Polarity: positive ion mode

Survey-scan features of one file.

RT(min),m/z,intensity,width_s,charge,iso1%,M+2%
15.84,523.505,2.7e1,11,-,-,-
15.84,704.693,2.3e1,6,-,-,-
15.84,518.475,2.2e1,6,-,-,-
15.84,497.478,2.0e1,5,-,-,-
15.85,596.598,6.1e1,4,-,-,-
15.85,512.508,4.2e1,4,-,-,-
15.85,605.582,4.1e1,3,-,-,-
15.85,642.588,3.1e1,4,-,-,-
15.85,357.258,2.3e1,5,-,-,-
15.85,715.640,2.1e1,3,-,-,-
15.85,408.353,1.9e1,5,-,-,-
15.85,523.251,1.4e1,5,-,-,-
15.86,622.613,6.8e1,5,-,-,-
15.86,602.554,6.1e1,5,-,-,-
15.86,603.552,4.6e1,7,-,-,-
15.86,146.982,3.6e1,8,-,-,-
15.86,186.978,3.5e1,9,-,-,-
15.86,498.496,3.4e1,6,-,-,-
15.86,182.189,2.9e1,5,-,-,-
15.86,730.713,2.0e1,5,-,-,-
15.86,584.608,2.0e1,4,-,-,-
15.86,424.359,1.9e1,5,-,-,-
15.86,399.311,1.7e1,4,-,-,-
15.86,536.515,7.1e1,21,-,-,-
15.86,143.963,6.6e1,10,-,-,-
15.86,553.548,4.5e1,4,-,-,-
15.86,619.588,4.2e1,8,-,-,-
15.86,690.667,3.9e1,5,-,-,-
15.86,569.585,3.6e1,10,-,-,-
15.86,668.639,2.9e1,5,-,-,-
15.86,114.019,1.6e1,9,-,-,-
15.87,141.983,5.5e1,14,-,-,-
15.87,663.658,4.0e1,3,-,-,-
15.87,575.533,3.7e1,6,-,-,-
15.87,384.342,3.6e1,7,-,-,-
15.87,182.195,2.2e1,5,-,-,-
15.87,504.453,2.0e1,9,-,-,-
15.87,519.452,1.9e1,5,-,-,-
15.88,621.599,4.9e1,3,-,-,-
15.88,223.989,3.0e1,6,-,-,-
15.88,652.683,2.6e1,5,-,-,-
15.88,696.671,2.4e1,5,-,-,-
15.88,513.509,1.8e1,9,-,-,-
15.89,620.604,7.3e1,20,-,-,-
15.89,618.596,6.6e1,5,-,-,-
15.89,636.632,6.2e1,33,-,-,-
15.89,586.520,4.1e1,5,-,-,-
15.89,665.662,3.7e1,3,-,-,-
15.89,520.475,3.6e1,5,-,-,-
15.89,695.648,1.5e1,5,-,-,-
15.89,683.632,1.4e1,4,-,-,-
15.90,526.526,4.4e1,8,-,-,-
15.90,569.575,3.6e1,7,-,-,-
15.90,599.512,2.5e1,10,-,-,-
15.90,529.244,1.6e1,7,-,-,-
15.90,709.710,1.5e1,3,-,-,-
15.91,380.213,4.7e1,3,-,-,-
15.91,574.530,4.5e1,4,-,-,-
15.91,539.528,3.8e1,6,-,-,-
15.91,642.597,3.5e1,5,-,-,-
15.91,560.506,3.4e1,4,-,-,-
15.91,546.486,2.8e1,4,-,-,-
15.91,514.534,2.1e1,2,-,-,-
15.91,466.419,1.8e1,4,-,-,-
15.91,484.489,3.6e1,12,-,-,-
15.91,339.347,3.0e1,6,-,-,-
15.91,682.644,2.8e1,4,-,-,-
15.91,555.571,2.7e1,4,-,-,-
15.91,401.288,2.6e1,5,-,-,-
15.91,382.200,2.3e1,4,-,-,-
15.91,559.499,2.1e1,6,-,-,-
15.91,708.495,1.5e1,3,-,-,-
15.92,662.661,6.2e1,5,-,-,-
15.92,534.498,5.6e1,14,-,-,-
15.92,645.584,3.8e1,5,-,-,-
15.92,572.515,3.2e1,4,-,-,-
15.92,684.645,2.7e1,7,-,-,-
15.92,570.594,2.3e1,5,-,-,-
15.92,531.461,2.1e1,5,-,-,-
15.92,627.548,2.0e1,4,-,-,-
15.93,634.616,7.5e1,3,-,-,-
15.93,563.529,4.5e1,7,-,-,-
15.93,496.482,3.8e1,11,-,-,-
15.93,669.590,2.0e1,4,-,-,-
15.93,667.660,1.9e1,7,-,-,-
15.93,571.479,1.8e1,5,-,-,-
15.94,581.580,5.2e1,9,-,-,-
15.94,510.502,5.0e1,5,-,-,-
15.94,651.645,3.3e1,9,-,-,-
15.94,506.466,3.2e1,12,-,-,-
15.94,714.685,2.2e1,4,-,-,-
15.94,142.984,1.8e1,6,-,-,-
15.94,544.472,1.7e1,6,-,-,-
15.95,610.611,6.9e1,8,-,-,-
15.95,406.330,6.0e1,8,-,-,-
15.95,512.516,5.1e1,6,-,-,-
15.95,635.610,5.0e1,3,-,-,-
15.95,619.591,3.9e1,4,-,-,-
15.95,649.622,3.9e1,5,-,-,-
15.95,623.618,3.7e1,4,-,-,-
15.95,639.649,2.7e1,6,-,-,-
15.95,518.462,2.2e1,6,-,-,-
15.95,138.976,1.8e1,6,-,-,-
15.95,453.793,1.3e1,5,-,-,-
15.96,632.604,7.4e1,16,-,-,-
15.96,565.545,5.2e1,18,-,-,-
15.96,674.643,5.0e1,4,-,-,-
15.96,600.533,3.5e1,6,-,-,-
15.96,659.620,3.4e1,11,-,-,-
15.96,625.622,2.9e1,3,-,-,-
15.96,704.710,2.5e1,4,-,-,-
15.96,715.680,1.5e1,4,-,-,-
15.97,660.624,6.0e1,4,-,-,-
15.97,621.600,5.0e1,3,-,-,-
15.97,595.578,4.9e1,5,-,-,-
15.97,607.596,4.8e1,7,-,-,-
15.97,589.548,3.9e1,13,-,-,-
15.97,583.589,3.8e1,9,-,-,-
15.97,663.658,3.5e1,6,-,-,-
15.97,535.497,3.3e1,8,-,-,-
15.97,182.959,2.8e1,5,-,-,-
15.97,245.878,1.8e1,3,-,-,-
15.97,101.007,1.4e1,5,-,-,-
15.97,616.580,6.1e1,11,-,-,-
15.97,567.561,4.6e1,20,-,-,-
15.97,658.629,4.2e1,6,-,-,-
15.97,686.659,3.4e1,4,-,-,-
15.97,546.504,3.3e1,6,-,-,-
15.97,698.668,2.5e1,5,-,-,-
15.98,562.526,7.3e1,9,-,-,-
15.98,618.592,7.0e1,7,-,-,-
15.98,588.542,6.3e1,29,-,-,-
15.98,508.485,4.3e1,11,-,-,-
15.98,182.193,3.9e1,12,-,-,-
15.98,631.601,3.2e1,5,-,-,-
15.98,186.983,3.1e1,4,-,-,-
15.98,586.528,3.0e1,5,-,-,-
15.98,145.957,2.6e1,6,-,-,-
15.98,495.467,2.3e1,3,-,-,-
15.99,608.611,7.3e1,5,-,-,-
15.99,662.646,5.5e1,8,-,-,-
15.99,575.520,3.6e1,6,-,-,-
15.99,484.385,1.9e1,6,-,-,-
15.99,380.337,1.7e1,5,-,-,-
15.99,138.973,1.4e1,5,-,-,-
16.00,644.612,5.7e1,8,-,-,-
16.00,577.543,5.0e1,13,-,-,-
16.00,660.640,4.6e1,5,-,-,-
16.00,617.572,4.4e1,13,-,-,-
16.00,518.450,2.6e1,6,-,-,-
16.00,142.990,2.1e1,10,-,-,-
16.00,472.486,1.6e1,7,-,-,-
16.01,648.629,7.0e1,12,-,-,-
16.01,228.199,7.0e1,4,-,-,-
16.01,568.569,6.7e1,15,-,-,-
16.01,635.618,5.0e1,4,-,-,-
16.01,671.610,2.8e1,3,-,-,-
16.01,712.656,2.5e1,5,-,-,-
16.02,652.659,5.4e1,7,-,-,-
16.02,624.639,5.3e1,7,-,-,-
16.02,243.883,4.2e1,6,-,-,-
16.02,603.559,4.2e1,10,-,-,-
16.02,702.687,3.2e1,14,-,-,-
16.02,511.499,2.2e1,4,-,-,-
16.02,514.537,1.9e1,3,-,-,-
16.02,406.334,4.8e1,6,-,-,-
16.02,332.295,4.5e1,4,-,-,-
16.02,629.564,3.2e1,9,-,-,-
16.02,726.684,1.9e1,5,-,-,-
16.03,275.277,5.1e1,4,-,-,-
16.03,349.275,5.1e1,3,-,-,-
16.03,605.570,5.0e1,4,-,-,-
16.03,103.956,3.2e1,20,-,-,-
16.03,706.707,2.7e1,7,-,-,-
16.03,492.454,2.4e1,6,-,-,-
16.03,136.019,2.0e1,14,-,-,-
16.03,681.697,1.6e1,4,-,-,-
16.04,576.544,6.9e1,3,-,-,-
16.04,522.497,5.2e1,15,-,-,-
16.04,579.563,5.2e1,16,-,-,-
16.04,644.599,5.1e1,6,-,-,-
16.04,676.666,4.5e1,3,-,-,-
16.04,690.683,4.2e1,6,-,-,-
16.04,615.542,3.6e1,6,-,-,-
16.05,200.164,4.6e1,2,-,-,-
16.05,641.609,3.4e1,3,-,-,-
16.05,583.578,3.2e1,8,-,-,-
16.05,715.201,1.6e1,3,-,-,-
16.06,688.656,3.6e1,5,-,-,-
16.06,535.490,3.1e1,3,-,-,-
16.06,547.498,2.7e1,9,-,-,-
16.06,413.272,2.2e1,4,-,-,-
16.06,927.253,2.2e1,5,-,-,-
16.07,646.617,6.0e1,31,-,-,-
16.07,548.520,5.5e1,7,-,-,-
16.07,526.526,4.9e1,13,-,-,-
16.07,649.629,3.9e1,5,-,-,-
16.07,563.519,3.9e1,5,-,-,-
16.07,615.572,3.7e1,4,-,-,-
16.07,496.480,3.2e1,6,-,-,-
16.07,555.565,2.9e1,5,-,-,-
16.07,223.992,2.5e1,5,-,-,-
16.07,523.494,2.5e1,4,-,-,-
16.07,654.679,1.7e1,6,-,-,-
16.07,170.092,1.5e1,5,-,-,-
16.08,540.543,7.0e1,34,1,34,-
16.08,609.610,5.5e1,8,-,-,-
16.08,642.580,4.6e1,5,-,-,-
16.08,520.484,3.2e1,6,-,-,-
16.08,596.608,5.7e1,10,-,-,-
16.08,631.585,3.9e1,14,-,-,-
16.08,549.520,3.7e1,8,-,-,-
16.08,563.529,3.3e1,4,-,-,-
16.08,528.552,2.2e1,7,-,-,-
16.08,655.573,2.0e1,4,-,-,-
16.09,548.510,5.6e1,6,-,-,-
16.09,406.325,5.2e1,13,-,-,-
16.09,623.608,4.7e1,6,-,-,-
16.09,700.666,3.7e1,4,-,-,-
16.09,599.518,2.3e1,4,-,-,-
16.09,528.413,2.0e1,4,-,-,-
16.10,604.570,7.4e1,5,-,-,-
16.10,638.649,5.6e1,6,-,-,-
16.10,705.690,2.3e1,6,-,-,-
16.10,613.531,2.3e1,4,-,-,-
16.11,658.613,5.4e1,10,-,-,-
16.11,635.623,4.9e1,6,-,-,-
16.11,553.545,4.7e1,9,-,-,-
16.11,617.564,3.9e1,4,-,-,-
16.11,504.446,1.7e1,3,-,-,-
16.11,613.625,1.6e1,4,-,-,-
16.12,648.630,7.4e1,4,-,-,-
16.12,614.547,5.4e1,6,-,-,-
16.12,637.631,5.0e1,8,-,-,-
16.12,686.642,4.3e1,10,-,-,-
16.12,645.603,4.0e1,15,-,-,-
16.12,511.496,2.8e1,5,-,-,-
16.12,484.483,2.5e1,12,-,-,-
16.12,113.015,2.2e1,8,-,-,-
16.12,698.646,2.0e1,4,-,-,-
16.12,746.725,1.7e1,5,-,-,-
16.13,602.559,6.3e1,14,-,-,-
16.13,593.576,5.6e1,11,-,-,-
16.13,535.503,3.2e1,2,-,-,-
16.13,384.345,2.6e1,4,-,-,-
16.13,357.265,2.3e1,9,-,-,-
16.13,558.489,2.3e1,4,-,-,-
16.13,487.370,1.9e1,3,-,-,-
16.13,552.538,7.5e1,5,-,-,-
16.13,660.629,6.6e1,11,-,-,-
16.13,581.571,5.3e1,12,-,-,-
16.13,654.625,4.9e1,4,-,-,-
16.13,647.620,3.5e1,3,-,-,-
16.13,284.914,1.7e1,8,-,-,-
16.13,490.436,1.3e1,6,-,-,-
16.14,554.556,7.6e1,18,-,-,-
16.14,610.620,6.6e1,14,-,-,-
16.14,616.570,6.0e1,5,-,-,-
16.14,674.651,5.2e1,13,-,-,-
16.14,575.512,3.8e1,3,-,-,-
16.14,615.556,3.1e1,3,-,-,-
16.14,587.529,2.9e1,11,-,-,-
16.15,632.603,6.1e1,16,-,-,-
16.15,525.514,2.8e1,8,-,-,-
16.15,480.442,1.9e1,7,-,-,-
16.16,634.609,6.4e1,5,-,-,-
16.16,688.675,3.9e1,4,-,-,-
16.16,551.529,3.6e1,4,-,-,-
16.16,182.964,2.9e1,10,-,-,-
16.16,505.437,2.0e1,3,-,-,-
16.16,484.379,1.6e1,7,-,-,-
16.17,666.677,4.3e1,5,-,-,-
16.17,600.533,3.5e1,3,-,-,-
16.17,531.448,2.6e1,7,-,-,-
16.17,559.493,2.3e1,5,-,-,-
16.18,139.989,5.1e1,11,-,-,-
16.18,628.565,4.4e1,14,-,-,-
16.18,563.518,3.9e1,4,-,-,-
16.18,146.981,3.8e1,18,-,-,-
16.18,661.635,3.3e1,4,-,-,-
16.18,547.484,2.9e1,5,-,-,-
16.18,532.484,2.7e1,8,-,-,-
16.18,612.625,2.3e1,3,-,-,-
16.19,548.510,5.4e1,10,-,-,-
16.19,512.511,4.1e1,7,-,-,-
16.19,539.526,3.7e1,8,-,-,-
16.19,508.480,3.6e1,5,-,-,-
16.19,712.665,2.8e1,6,-,-,-
16.19,506.465,2.6e1,4,-,-,-
16.19,384.350,2.4e1,5,-,-,-
16.19,223.990,2.4e1,10,-,-,-
16.19,136.020,1.9e1,3,-,-,-
16.19,471.241,1.6e1,10,-,-,-
16.19,648.637,7.4e1,13,-,-,-
16.19,630.584,6.2e1,10,-,-,-
16.19,250.178,5.8e1,3,-,-,-
16.19,526.532,5.4e1,17,1,37,-
16.19,609.598,4.9e1,10,-,-,-
16.19,228.194,4.4e1,4,-,-,-
16.19,584.592,3.5e1,11,-,-,-
16.19,583.596,3.0e1,8,-,-,-
16.19,385.292,2.6e1,4,-,-,-
16.19,543.453,2.4e1,5,-,-,-
16.19,102.088,2.2e1,6,-,-,-
16.19,660.478,1.5e1,5,-,-,-
16.20,672.634,5.4e1,4,-,-,-
16.20,595.585,5.4e1,9,-,-,-
16.20,570.587,3.3e1,9,-,-,-
16.20,673.658,2.8e1,2,-,-,-
16.20,509.481,2.1e1,5,-,-,-
16.21,610.613,6.2e1,3,-,-,-
16.22,576.543,6.7e1,7,-,-,-
16.22,572.493,3.9e1,5,-,-,-
16.22,102.128,2.4e1,13,-,-,-
16.22,681.631,2.3e1,4,-,-,-
16.23,662.645,7.1e1,8,1,53,-
16.23,630.592,5.6e1,17,-,-,-
16.23,659.618,4.5e1,13,-,-,-
16.23,534.502,4.1e1,7,-,-,-
16.23,601.527,4.0e1,3,-,-,-
16.23,546.504,3.6e1,4,-,-,-
16.23,401.288,2.8e1,7,-,-,-
16.23,625.639,2.8e1,5,-,-,-
16.23,466.429,2.0e1,4,-,-,-
16.23,705.698,1.9e1,6,-,-,-
16.23,715.207,1.4e1,5,-,-,-
16.24,664.674,4.8e1,3,-,-,-
16.24,563.528,4.5e1,5,-,-,-
16.24,575.523,3.0e1,3,-,-,-
16.24,391.294,2.0e1,3,-,-,-
16.24,607.584,6.2e1,8,-,-,-
16.24,510.496,4.7e1,18,-,-,-
16.24,676.655,4.4e1,4,-,-,-
16.24,496.486,4.1e1,3,-,-,-
16.24,555.576,3.6e1,6,-,-,-
16.24,629.580,3.0e1,4,-,-,-
16.24,528.548,2.0e1,3,-,-,-
16.24,702.528,1.7e1,3,-,-,-
16.25,621.608,5.5e1,10,-,-,-
16.25,546.495,3.7e1,8,-,-,-
16.25,518.465,2.4e1,8,-,-,-
16.25,583.485,1.9e1,5,-,-,-
16.26,664.656,6.3e1,6,-,-,-
16.26,616.573,6.0e1,19,-,-,-
16.26,536.512,5.6e1,12,-,-,-
16.26,678.667,5.4e1,6,-,-,-
16.26,642.211,5.4e1,3,-,-,-
16.26,623.623,5.1e1,11,-,-,-
16.26,143.957,4.1e1,4,-,-,-
16.26,141.983,2.8e1,10,-,-,-
16.26,452.404,1.9e1,11,-,-,-
16.27,562.530,6.3e1,21,-,-,-
16.27,630.192,5.5e1,3,-,-,-
16.27,633.604,4.4e1,5,-,-,-
16.27,575.512,3.5e1,9,-,-,-
16.27,644.205,2.5e1,3,-,-,-
16.27,484.387,2.1e1,4,-,-,-
16.28,596.608,6.4e1,7,-,-,-
16.28,574.529,5.4e1,11,-,-,-
16.28,644.597,5.4e1,3,-,-,-
16.28,652.655,5.2e1,8,-,-,-
16.28,629.187,4.8e1,4,-,-,-
16.28,407.321,1.9e1,5,-,-,-
16.28,468.371,1.6e1,4,-,-,-
16.29,607.593,5.7e1,16,-,-,-
16.29,143.961,3.5e1,8,-,-,-
16.29,558.487,3.0e1,4,-,-,-
16.29,570.589,2.9e1,4,-,-,-
16.29,496.480,2.7e1,4,-,-,-
16.29,804.676,1.3e1,7,-,-,-
16.30,650.651,7.5e1,25,-,-,-
16.30,550.523,5.7e1,10,-,-,-
16.30,243.884,3.1e1,6,-,-,-
16.30,615.549,2.9e1,6,-,-,-
16.30,611.634,2.8e1,4,-,-,-
16.30,703.686,2.6e1,3,-,-,-
16.30,727.644,1.8e1,6,-,-,-
16.30,602.559,5.7e1,7,-,-,-
16.30,676.666,5.6e1,4,-,-,-
16.30,605.576,5.5e1,4,-,-,-
16.30,692.684,4.7e1,10,-,-,-
16.30,579.559,4.3e1,4,-,-,-
16.30,182.191,3.8e1,7,-,-,-
16.30,686.649,3.7e1,4,-,-,-
16.30,700.660,3.2e1,3,-,-,-
16.30,549.513,3.1e1,4,-,-,-
16.30,559.483,2.9e1,3,-,-,-
16.30,556.456,1.9e1,6,-,-,-
16.30,384.352,1.8e1,6,-,-,-
16.31,568.571,7.0e1,6,-,-,-
16.31,535.490,3.7e1,5,-,-,-
16.31,537.508,3.4e1,5,-,-,-
16.31,546.490,3.1e1,4,-,-,-
16.31,657.587,3.0e1,3,-,-,-
16.31,492.444,2.0e1,6,-,-,-
16.31,223.987,1.8e1,4,-,-,-
16.31,170.094,1.8e1,6,-,-,-
16.32,540.546,6.3e1,10,-,-,-
16.32,660.623,5.9e1,4,-,-,-
16.32,647.619,5.2e1,5,-,-,-
